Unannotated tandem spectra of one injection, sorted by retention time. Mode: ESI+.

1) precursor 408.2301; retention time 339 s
strong (>30%): 408.2299
medium (5-30%): 145.1007 147.0795 147.1156 154.0857 157.0988 159.1162 164.1076 165.0909 167.0860 171.1168 183.1162 189.0900 195.1159 199.1108 205.1232 209.1334 211.1481 215.1067 227.1082 237.1651 243.1382 255.1373 271.1324 283.1332 283.1689 287.1336 372.2551

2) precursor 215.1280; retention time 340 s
strong (>30%): 147.0796
medium (5-30%): 145.0638 148.0843 155.0606 160.0711 165.0955
weak (<5%): 149.0898 155.1042

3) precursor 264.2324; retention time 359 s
strong (>30%): 203.1418 219.1742
medium (5-30%): 187.1105 204.1457 220.1770
weak (<5%): 175.1468

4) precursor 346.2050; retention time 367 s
strong (>30%): 214.1584 229.1826 344.2581
medium (5-30%): 157.1018 158.0638 159.0476 173.0950 173.1306 176.0736 185.0954 189.0895 194.0825 203.1079 215.1618 230.1865 231.1383 239.1424
weak (<5%): 159.1154 178.0761 227.1049

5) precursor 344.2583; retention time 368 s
strong (>30%): 214.1581 229.1824 344.2582
medium (5-30%): 215.1632 230.1869
weak (<5%): 145.0637 158.0640 161.0940 165.0885 176.0765 177.0903 189.0530 191.0701 193.1200 201.1504

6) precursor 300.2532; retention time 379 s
strong (>30%): 154.1221
medium (5-30%): 145.1001 147.0797 149.0932 155.0855 155.1244 157.1005 159.1161 161.0958 165.1268 175.1105 177.0900 177.1255 179.0883 179.1060 181.1187 186.1467 187.1512 189.1287 192.1011 193.1034 207.1380 217.1277 227.1432 235.1317

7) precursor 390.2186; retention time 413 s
strong (>30%): 390.2194
medium (5-30%): 145.0991 159.1168 164.1060 171.1163 195.1171 197.0801 223.1314 249.1269 269.1521 291.1623
weak (<5%): 147.1137 151.0774 175.1111 177.0395 189.0887 197.0652 211.1484 241.1213 252.1112 253.1213 281.1232

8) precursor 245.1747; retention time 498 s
strong (>30%): 149.1317
medium (5-30%): 147.1178 149.0991 150.1358 159.1165 160.1184 166.0736 167.1447

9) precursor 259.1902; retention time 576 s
strong (>30%): 149.1317
medium (5-30%): 150.1349 159.1162 160.1185 167.1420

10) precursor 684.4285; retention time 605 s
strong (>30%): 684.4271
medium (5-30%): 345.2012 363.2537

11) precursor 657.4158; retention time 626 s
strong (>30%): 657.4171
medium (5-30%): 401.1762 497.3062
weak (<5%): 307.2311 314.2744

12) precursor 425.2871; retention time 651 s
strong (>30%): 425.2879
medium (5-30%): 163.1121
weak (<5%): 149.1357 161.1332 166.0820 189.1636 201.1257 207.1162 301.2157

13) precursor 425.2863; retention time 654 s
strong (>30%): 425.2869
medium (5-30%): 185.0090

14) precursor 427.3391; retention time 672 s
strong (>30%): 427.3391
medium (5-30%): 425.2879
weak (<5%): 149.1337 338.3369

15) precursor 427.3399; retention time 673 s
strong (>30%): 427.3387
medium (5-30%): 425.2869
weak (<5%): 249.0754

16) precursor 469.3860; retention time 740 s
strong (>30%): 469.3865
medium (5-30%): 162.9972
weak (<5%): 235.0253 355.1475

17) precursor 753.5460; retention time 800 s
strong (>30%): 753.5472
medium (5-30%): 497.3062
weak (<5%): 309.1749 498.3155

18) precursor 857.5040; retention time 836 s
strong (>30%): 615.4953 631.4904 632.4938 841.5074 857.5018
medium (5-30%): 313.2731 314.2768 337.2738 576.5071 579.2805 603.2783 616.4989 619.2767
weak (<5%): 539.2834 540.2891

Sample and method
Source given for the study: environmental samples
Sample: material: algae extract 15% in marine DOM; method: laboratory 10; extract: PPL solid-phase extraction
Title: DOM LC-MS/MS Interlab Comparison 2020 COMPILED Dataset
